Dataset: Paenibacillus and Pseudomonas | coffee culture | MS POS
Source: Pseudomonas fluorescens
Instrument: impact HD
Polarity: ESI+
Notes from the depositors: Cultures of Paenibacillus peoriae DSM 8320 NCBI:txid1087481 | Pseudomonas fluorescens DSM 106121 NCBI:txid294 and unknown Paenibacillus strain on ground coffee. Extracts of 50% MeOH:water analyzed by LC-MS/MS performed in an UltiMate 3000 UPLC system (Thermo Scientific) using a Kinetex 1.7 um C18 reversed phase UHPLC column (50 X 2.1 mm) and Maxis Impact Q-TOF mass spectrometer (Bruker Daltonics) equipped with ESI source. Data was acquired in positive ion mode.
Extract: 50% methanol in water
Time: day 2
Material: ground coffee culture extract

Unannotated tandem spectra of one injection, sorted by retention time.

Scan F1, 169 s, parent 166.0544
m/z	相対強度
166.0544	23
164.0382	32
148.0402	100
147.0324	31
136.0391	30
133.0144	82
120.0398	25
110.0171	26
107.0287	27
80.9850	25

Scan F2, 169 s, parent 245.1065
m/z	相対強度
245.1064	13
229.0496	25
188.0417	15
172.0815	16
159.0583	17
154.0393	100
153.0324	12
146.0240	16
120.0405	51
108.0017	11

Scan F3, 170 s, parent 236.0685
m/z	相対強度
190.0576	91
172.0445	23
162.0587	60
149.0112	28
148.0402	37
148.0039	100
147.0326	41
146.0244	17
133.0147	22
120.0043	31

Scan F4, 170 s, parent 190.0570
m/z	相対強度
190.0574	100
164.0383	18
162.0578	16
148.0403	22
147.0322	35
146.0245	48
133.0152	24
109.0089	20
108.0018	36
95.0035	31

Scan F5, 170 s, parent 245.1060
m/z	相対強度
229.0510	42
200.0797	33
188.0412	63
160.0426	30
159.0586	77
154.0396	100
146.0247	55
132.0425	42
120.0405	69
108.0010	34

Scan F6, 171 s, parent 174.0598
m/z	相対強度
174.0604	100
172.0452	11
144.0435	10
133.0148	14
132.0418	19
131.0335	18
130.0263	66
117.0159	16
95.0036	23
93.0101	14

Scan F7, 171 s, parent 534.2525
m/z	相対強度
532.2129	36
333.2143	14
240.0755	19
220.1211	20
197.1000	13
195.0595	19
177.0249	16
163.0064	13
136.0382	100
86.0490	13

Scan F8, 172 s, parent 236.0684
m/z	相対強度
190.0574	85
162.0590	65
149.0108	26
148.0404	39
148.0043	100
147.0325	44
146.0242	21
133.0155	17
122.0212	18
120.0042	33

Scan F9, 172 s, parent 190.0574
m/z	相対強度
190.0577	100
164.0379	49
162.0571	23
148.0406	30
147.0327	51
146.0251	67
144.0447	27
133.0144	33
108.0017	36
95.0034	40

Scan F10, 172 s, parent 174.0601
m/z	相対強度
174.0598	100
160.0672	20
148.0399	16
133.0141	22
132.0411	25
131.0342	21
130.0269	86
103.0106	31
95.0040	27
93.0110	16

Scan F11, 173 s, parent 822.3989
m/z	相対強度
822.4064	86
667.3187	18
481.2358	39
369.1430	19
368.1454	100
342.1443	22
341.1590	30
156.0432	29
155.0587	43
110.0288	29

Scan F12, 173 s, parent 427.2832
m/z	相対強度
425.2442	21
425.1662	19
328.2085	58
267.1296	24
231.1472	39
211.1184	57
197.1007	41
183.1194	100
169.1023	36
70.0133	24

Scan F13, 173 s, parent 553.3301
m/z	相対強度
551.2470	28
551.2073	24
550.2922	19
550.2234	20
343.1848	21
267.1296	28
230.0897	72
229.1321	29
184.0785	100
86.0485	34

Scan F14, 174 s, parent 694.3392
m/z	相対強度
694.3406	61
648.3263	15
353.1688	28
342.1434	21
240.0749	28
159.0585	100
156.0429	73
155.0588	59
110.0291	73
86.0485	18

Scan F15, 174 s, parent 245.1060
m/z	相対強度
245.1073	16
229.0500	12
172.0809	13
160.0420	11
154.0395	96
153.0321	11
120.0402	100
103.0102	13
98.0151	27
70.0130	13

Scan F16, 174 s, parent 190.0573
m/z	相対強度
190.0574	100
172.0433	24
162.0588	20
160.0431	19
148.0413	25
147.0323	38
146.0247	42
144.0443	15
133.0140	34
108.0022	21

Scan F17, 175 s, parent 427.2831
m/z	相対強度
425.1990	75
425.1680	83
328.2071	44
211.1181	69
197.1007	83
195.0608	47
183.1197	100
169.1024	68
163.0059	58
70.0135	44

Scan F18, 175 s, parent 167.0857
m/z	相対強度
167.0860	25
152.0599	27
137.0322	49
125.0304	100
124.9831	24
124.0245	70
123.0156	38
97.0317	33
95.0159	27
91.0077	19

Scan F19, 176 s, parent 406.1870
m/z	相対強度
404.1613	8
248.0879	6
247.0859	31
202.0588	14
137.0422	9
136.0383	100
132.0639	15
120.0402	9
86.0484	17
83.9965	8

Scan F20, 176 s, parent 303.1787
m/z	相対強度
301.1411	54
285.1678	46
211.1219	100
192.0740	59
183.0868	53
158.0841	45
131.0474	88
119.0449	64
105.0261	68
98.9305	50

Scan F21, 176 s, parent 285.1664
m/z	相対強度
283.1266	100
283.0939	36
268.1028	57
240.0788	29
195.0646	33
183.0880	51
169.0683	27
150.0579	28
126.0888	33
105.0266	29

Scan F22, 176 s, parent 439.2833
m/z	相対強度
437.1945	14
326.1930	60
233.1409	15
229.1305	100
211.1185	19
183.1190	22
136.0381	14
120.0400	52
86.0486	22
70.0131	17

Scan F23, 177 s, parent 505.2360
m/z	相対強度
505.2375	100
503.2077	17
502.1904	18
347.1718	29
329.1605	25
311.1472	13
163.0056	14
147.0089	27
137.0221	17
120.0412	14

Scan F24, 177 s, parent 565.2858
m/z	相対強度
565.2865	45
548.2611	9
520.2632	21
324.1302	11
296.1336	11
160.0618	10
159.0586	95
156.0427	43
155.0589	53
110.0288	100

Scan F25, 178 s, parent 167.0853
m/z	相対強度
167.0865	11
152.0597	14
139.0476	7
138.0418	100
137.0340	79
125.0319	12
123.0180	8
111.0146	9
109.0333	37
95.0136	12

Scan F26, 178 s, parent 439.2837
m/z	相対強度
437.2039	26
437.1650	23
326.1926	53
229.1310	100
211.1171	24
183.1186	16
136.0393	18
120.0402	42
86.0485	22
70.0128	18

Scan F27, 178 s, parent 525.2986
m/z	相対強度
525.2979	31
523.1992	13
522.1761	14
436.2481	11
228.0912	11
227.0896	100
209.0770	14
158.0844	15
110.0289	94
86.0488	26

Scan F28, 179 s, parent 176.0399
m/z	相対強度
176.0404	79
174.0601	83
150.0203	98
148.0401	100
134.0221	95
133.0142	99
132.0420	45
132.0074	39
130.0266	91
120.0411	58

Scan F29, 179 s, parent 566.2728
m/z	相対強度
566.2734	31
520.2629	14
342.1438	10
325.1154	10
197.1003	9
160.0605	11
159.0585	100
156.0432	82
155.0588	32
110.0289	84

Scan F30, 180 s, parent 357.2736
m/z	相対強度
355.1546	11
355.1239	8
227.1516	25
200.1544	8
199.1532	80
131.0806	6
120.0406	5
98.0517	12
87.0507	5
86.0486	100

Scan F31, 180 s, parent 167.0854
m/z	相対強度
167.0861	18
152.0593	35
148.0394	27
139.0029	21
138.0415	75
137.0340	100
133.0144	31
123.0157	18
109.0351	31
109.0102	15

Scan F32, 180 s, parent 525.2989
m/z	相対強度
525.2919	33
523.2029	43
522.2057	37
334.0933	28
227.0897	81
195.0589	21
158.0833	23
120.0400	23
110.0288	100
86.0491	48

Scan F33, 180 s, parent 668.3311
m/z	相対強度
666.3541	43
666.3118	38
666.2543	43
665.3452	21
665.2766	27
409.1695	27
408.1680	100
227.0798	65
199.0808	40
163.0065	24

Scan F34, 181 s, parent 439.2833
m/z	相対強度
437.1698	26
326.1930	28
229.1308	50
211.1186	90
184.1231	17
183.1198	100
120.0400	16
116.0288	22
86.0483	30
70.0126	21

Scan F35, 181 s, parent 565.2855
m/z	相対強度
565.2848	33
563.2419	12
520.2629	17
342.1431	15
325.1160	10
160.0603	11
159.0585	100
156.0428	83
155.0587	37
110.0289	96

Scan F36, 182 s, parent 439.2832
m/z	相対強度
437.2059	21
437.1711	16
326.1932	23
229.1313	41
211.1188	87
184.1232	15
183.1199	100
116.0297	18
86.0485	20
70.0132	26

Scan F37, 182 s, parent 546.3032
m/z	相対強度
546.3030	100
544.2217	12
543.2343	8
385.2472	7
384.2438	21
367.2338	7
366.2307	32
313.1631	6
195.0595	55
86.0485	5

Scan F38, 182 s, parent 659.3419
m/z	相対強度
659.3395	33
491.2450	16
345.1720	20
344.1687	100
316.1495	14
227.0787	34
199.0796	18
169.0652	36
141.0661	22
120.0410	11

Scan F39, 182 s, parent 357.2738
m/z	相対強度
355.1572	100
355.1265	43
338.1300	20
312.1055	19
296.0779	20
199.1528	64
137.0226	21
120.0407	33
98.0514	49
86.0482	87

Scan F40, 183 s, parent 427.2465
m/z	相対強度
425.1982	10
425.1715	11
328.2094	13
225.1009	9
211.1193	9
203.1117	22
197.1004	75
195.0596	14
183.1194	18
86.0486	100

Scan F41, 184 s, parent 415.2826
m/z	相対強度
413.1958	29
413.1672	34
245.1634	48
195.0597	41
185.0998	24
171.0813	83
157.1001	68
143.0816	79
86.0487	100
72.0291	27

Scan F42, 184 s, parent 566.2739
m/z	相対強度
566.2692	46
564.3275	14
564.2474	18
563.2445	15
520.2638	14
342.1443	14
159.0580	99
156.0431	100
155.0589	32
110.0286	82

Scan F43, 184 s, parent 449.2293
m/z	相対強度
449.2274	100
447.1845	61
446.1996	33
378.1896	52
255.0448	48
195.0598	42
190.0580	28
163.0056	30
147.0089	33
86.0493	25

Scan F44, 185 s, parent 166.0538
m/z	相対強度
166.0541	31
151.0291	11
149.0440	7
148.0405	100
133.0144	51
124.0362	21
123.0047	6
109.0096	29
105.0130	10
104.0055	8

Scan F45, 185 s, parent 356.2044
m/z	相対強度
354.1568	75
354.1222	72
338.1280	24
331.1512	20
197.1009	75
163.0063	18
132.0643	20
129.0271	28
86.0491	100
83.9961	25

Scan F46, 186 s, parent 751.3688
m/z	相対強度
751.3693	100
749.3783	37
749.3101	35
748.3741	33
490.2342	31
489.2311	95
326.1562	65
263.1165	85
261.1028	58
197.1008	33

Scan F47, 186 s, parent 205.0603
m/z	相対強度
205.0584	34
178.0561	35
176.0405	36
160.0420	25
158.0262	70
148.0399	100
146.0253	33
134.0227	28
133.0144	43
115.0125	23

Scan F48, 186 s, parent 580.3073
m/z	相対強度
578.2587	20
453.2468	16
452.2455	54
407.2212	43
228.1101	42
225.0989	69
211.0819	22
197.1006	100
183.0829	49
86.0488	17

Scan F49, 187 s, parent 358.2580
m/z	相対強度
356.1726	7
356.1374	8
245.1646	16
227.1504	7
200.1565	7
199.1530	48
132.0646	5
87.0526	7
86.0487	100

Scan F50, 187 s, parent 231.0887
m/z	相対強度
231.0892	49
217.0664	5
216.0631	47
215.0561	100
199.0598	18
121.0361	33

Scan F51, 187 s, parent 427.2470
m/z	相対強度
425.2003	52
425.1660	49
425.1356	35
197.1010	53
195.0590	59
185.1004	39
157.1002	35
137.0232	34
120.0408	31
86.0494	100

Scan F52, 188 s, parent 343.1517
m/z	相対強度
343.1541	41
341.1697	21
341.1418	23
184.0662	25
166.0535	15
146.0244	100
138.0901	13
120.0404	63
95.9989	66
86.0484	13

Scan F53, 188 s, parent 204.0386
m/z	相対強度
204.0401	35
176.0384	34
161.0500	29
160.0412	33
158.0283	46
148.0421	36
146.0238	32
132.0434	53
130.0282	23
118.0248	100

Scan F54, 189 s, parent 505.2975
m/z	相対強度
505.2980	100
406.2237	13
209.1023	10
183.1192	5
181.0750	5
180.0720	36
153.0759	5
152.0729	46
141.0302	7
70.0132	5

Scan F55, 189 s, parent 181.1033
m/z	相対強度
181.1035	15
147.0326	7
139.0496	52
138.0420	100
122.0208	6
121.0364	11
111.0493	14
109.0341	25
95.0144	13
94.0213	6

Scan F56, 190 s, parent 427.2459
m/z	相対強度
425.1946	35
425.1678	42
408.1331	18
313.1352	18
203.1114	20
197.1003	60
195.0599	43
154.0897	21
86.0490	100
80.9842	17

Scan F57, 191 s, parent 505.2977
m/z	相対強度
505.2983	100
503.2111	8
406.2228	11
395.1796	15
209.1020	11
195.0599	10
183.1194	8
180.0722	39
152.0726	54
70.0133	10

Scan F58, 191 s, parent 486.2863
m/z	相対強度
484.2305	36
484.1931	45
243.1104	44
242.1279	88
227.1140	31
197.1019	42
195.0586	35
152.0720	29
128.1043	27
86.0488	100

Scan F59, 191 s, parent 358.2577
m/z	相対強度
356.1410	33
356.1003	12
340.1420	9
245.1640	13
199.1537	36
151.0399	10
132.0643	12
110.0170	10
86.0487	100
80.9850	12

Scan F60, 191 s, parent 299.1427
m/z	相対強度
297.1447	87
282.1173	56
282.0977	53
256.0753	57
188.0412	49
160.0415	56
156.0688	56
140.1075	78
116.0294	100
86.0482	54

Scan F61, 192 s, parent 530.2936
m/z	相対強度
528.2081	22
527.2454	12
230.1343	13
229.1307	100
214.0804	12
177.0239	15
155.0473	45
136.0385	11
127.0472	27
120.0396	17

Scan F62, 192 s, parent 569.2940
m/z	相対強度
569.2943	100
567.2806	16
567.2350	22
566.2830	12
566.2114	17
456.2050	15
216.0985	29
180.0707	21
152.0724	37
86.0485	14

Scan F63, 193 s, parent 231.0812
m/z	相対強度
231.0808	100
229.0772	42
216.0572	45
215.0565	39
214.0596	35
188.0431	39
186.0596	32
176.0444	32
174.0606	52
160.0430	67

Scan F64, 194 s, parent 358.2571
m/z	相対強度
356.1751	66
356.1381	92
356.1079	46
199.1542	37
178.0560	33
146.0246	29
120.0408	33
95.9988	25
86.0484	100
80.9842	27

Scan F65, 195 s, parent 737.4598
m/z	相対強度
737.4594	100
735.3417	13
606.3611	28
395.2555	29
338.2294	42
245.0911	24
239.1531	48
212.1586	11
211.1540	60
98.0516	72

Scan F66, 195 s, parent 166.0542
m/z	相対強度
166.0543	12
148.0397	39
147.0323	12
146.0265	6
134.0194	7
133.0144	100
122.0219	9
120.0393	9
108.0022	9
95.9989	9

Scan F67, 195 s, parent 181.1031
m/z	相対強度
181.1034	51
152.0596	33
151.0523	38
139.0504	48
138.0405	58
137.0340	100
125.0317	81
123.0155	52
111.0129	59
110.0057	37

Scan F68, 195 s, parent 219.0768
m/z	相対強度
219.0756	96
204.0504	48
189.0263	37
177.0596	44
176.0443	52
161.0264	100
159.0484	55
148.0405	33
131.0456	37
115.0132	31

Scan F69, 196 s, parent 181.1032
m/z	相対強度
181.1033	14
152.0591	36
139.0488	16
138.0413	21
137.0337	40
125.0314	100
123.0145	21
121.0376	11
111.0128	68
110.0067	27

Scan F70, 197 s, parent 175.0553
m/z	相対強度
175.0558	100
148.0414	31
147.0571	65
146.0481	60
145.0404	78
134.0220	27
133.0139	47
132.0312	63
131.0216	28
130.0259	32

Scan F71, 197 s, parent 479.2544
m/z	相対強度
479.2551	29
477.2010	68
476.1997	32
227.0873	24
225.1357	31
195.0596	36
192.0752	28
156.0424	30
120.0400	41
110.0282	100

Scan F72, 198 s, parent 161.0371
m/z	相対強度
161.0384	100
146.0462	30
133.0369	19
132.0284	34
131.0218	14
120.0400	23
118.0229	12
116.9439	11
106.0201	20
92.9883	11

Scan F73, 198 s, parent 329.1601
m/z	相対強度
329.1611	100
327.1572	50
327.1234	35
284.1119	27
174.0587	24
160.0419	27
149.0231	27
147.0102	43
137.0233	37
123.0061	28

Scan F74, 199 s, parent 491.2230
m/z	相対強度
491.2163	19
330.1637	26
329.1604	100
311.1481	42
293.1358	65
261.1380	18
233.1409	25
213.0661	29
147.0084	74
120.0404	19

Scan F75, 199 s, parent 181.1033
m/z	相対強度
181.1045	19
152.0596	31
151.0512	19
138.0384	8
137.0340	53
135.0527	6
125.0308	15
123.0145	13
111.0135	100
83.0124	14

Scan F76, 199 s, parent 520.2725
m/z	相対強度
518.2214	39
518.1914	30
517.2003	19
261.1018	16
197.0999	20
180.0712	16
166.0902	47
163.0060	17
120.0405	100
80.9851	19

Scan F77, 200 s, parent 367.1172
m/z	相対強度
188.0416	13
164.0092	9
163.0062	100
144.9925	12
135.0064	18
116.9928	5

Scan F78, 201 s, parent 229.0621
m/z	相対強度
229.0642	57
215.0401	13
214.0366	97
212.0547	13
211.0503	34
184.0549	17
183.0511	100
168.0254	19
165.0370	11
153.0360	11

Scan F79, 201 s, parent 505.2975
m/z	相対強度
505.2975	100
503.2791	31
503.2249	42
502.2085	32
502.1841	30
235.1215	61
233.1412	41
195.0604	33
158.0844	30
152.0728	54

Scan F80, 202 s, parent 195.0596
m/z	相対強度
195.0598	31
139.0324	6
138.0295	100
123.0030	13
110.0289	24
83.0119	6

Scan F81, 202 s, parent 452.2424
m/z	相対強度
452.2399	12
450.1872	13
227.0891	18
197.1007	23
195.0598	9
163.0055	8
159.0582	8
156.0434	12
110.0291	100
86.0486	13

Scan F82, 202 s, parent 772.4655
m/z	相対強度
772.4666	100
770.4904	6
770.3826	6
770.3265	5
769.3734	4
769.3034	4
659.3834	6
641.3651	3
613.3747	4
318.1314	4

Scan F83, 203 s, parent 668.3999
m/z	相対強度
666.3254	53
666.2432	51
665.3062	35
538.2895	40
425.1954	100
398.2000	28
397.1987	78
312.1035	92
163.0051	32
86.0483	69

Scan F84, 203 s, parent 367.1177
m/z	相対強度
365.1729	37
365.1416	27
351.1226	17
188.0431	23
163.0068	100
150.0569	16
146.0245	16
144.9928	30
137.0238	20
135.0066	26

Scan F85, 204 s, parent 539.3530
m/z	相対強度
410.2385	8
409.2359	32
381.2389	25
297.1478	7
296.1437	38
268.1457	13
227.1513	9
199.1532	16
195.0574	7
86.0486	100

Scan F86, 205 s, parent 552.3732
m/z	相対強度
552.3737	10
550.2080	8
324.2146	13
230.1348	15
229.1310	100
211.1185	56
183.1194	37
110.0285	8
86.0486	10
70.0133	12

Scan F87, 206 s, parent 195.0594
m/z	相対強度
195.0597	31
139.0324	6
138.0292	100
123.0031	12
110.0290	23
83.0118	5

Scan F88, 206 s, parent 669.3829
m/z	相対強度
538.2860	19
426.1972	21
425.1951	85
398.2009	24
397.1996	100
312.1033	61
284.1066	16
245.1638	33
241.0588	11
86.0487	78

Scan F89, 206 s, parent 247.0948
m/z	相対強度
245.1055	53
230.0802	35
229.1086	11
229.0734	100
215.0549	20
201.0748	11
176.0394	16
160.0422	12
135.0541	20
96.9830	12

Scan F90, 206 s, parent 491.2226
m/z	相対強度
489.2405	18
489.1925	19
488.2092	16
330.1636	32
329.1601	100
311.1485	26
219.1229	31
207.0876	20
195.0580	17
147.0087	70

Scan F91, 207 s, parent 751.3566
m/z	相対強度
751.3563	100
749.4031	3
749.3186	3
748.4226	5
748.2928	4
248.0984	2
247.0952	5
183.1194	2
127.0003	2
86.0486	3

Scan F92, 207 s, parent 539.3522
m/z	相対強度
537.3293	40
537.2205	14
536.3279	100
409.2372	25
381.2390	32
363.2139	26
349.1976	39
296.1425	39
195.0591	19
86.0487	80

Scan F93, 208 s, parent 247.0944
m/z	相対強度
245.1056	100
230.0817	41
229.0739	89
215.0572	43
201.0755	63
187.0569	27
176.0435	25
175.0467	27
148.0399	25
135.0555	26

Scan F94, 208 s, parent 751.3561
m/z	相対強度
751.3606	100
749.4344	4
749.3690	6
749.3375	6
748.4170	5
748.3848	5
748.2861	5
244.0756	3
211.1188	3
195.0588	3

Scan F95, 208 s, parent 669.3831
m/z	相対強度
667.3380	22
667.2600	24
538.2869	22
426.1978	26
425.1967	100
397.2000	61
338.1952	28
312.1028	51
120.0407	20
86.0482	57

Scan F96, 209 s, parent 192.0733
m/z	相対強度
138.0291	100
123.0030	14
110.0291	22
83.0117	5

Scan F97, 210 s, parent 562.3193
m/z	相対強度
562.3193	100
560.2476	6
560.2079	6
450.2315	12
449.2308	56
403.2234	6
336.1398	20
245.0905	9
207.0861	11
110.0293	5

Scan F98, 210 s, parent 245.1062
m/z	相対強度
245.1052	89
243.0942	20
230.0811	80
229.0742	100
215.0557	35
187.0588	22
174.0593	25
160.0414	21
135.0537	27
121.0358	25

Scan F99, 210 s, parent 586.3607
m/z	相対強度
584.2249	15
358.2006	52
246.1079	19
245.1065	100
229.1307	69
217.1076	77
211.1190	36
183.1198	23
120.0401	21
86.0481	16

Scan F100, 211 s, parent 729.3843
m/z	相対強度
727.3256	29
726.3476	33
372.1779	26
261.1390	20
245.0913	100
233.1410	45
184.0758	13
163.0058	17
120.0398	38
86.0473	22
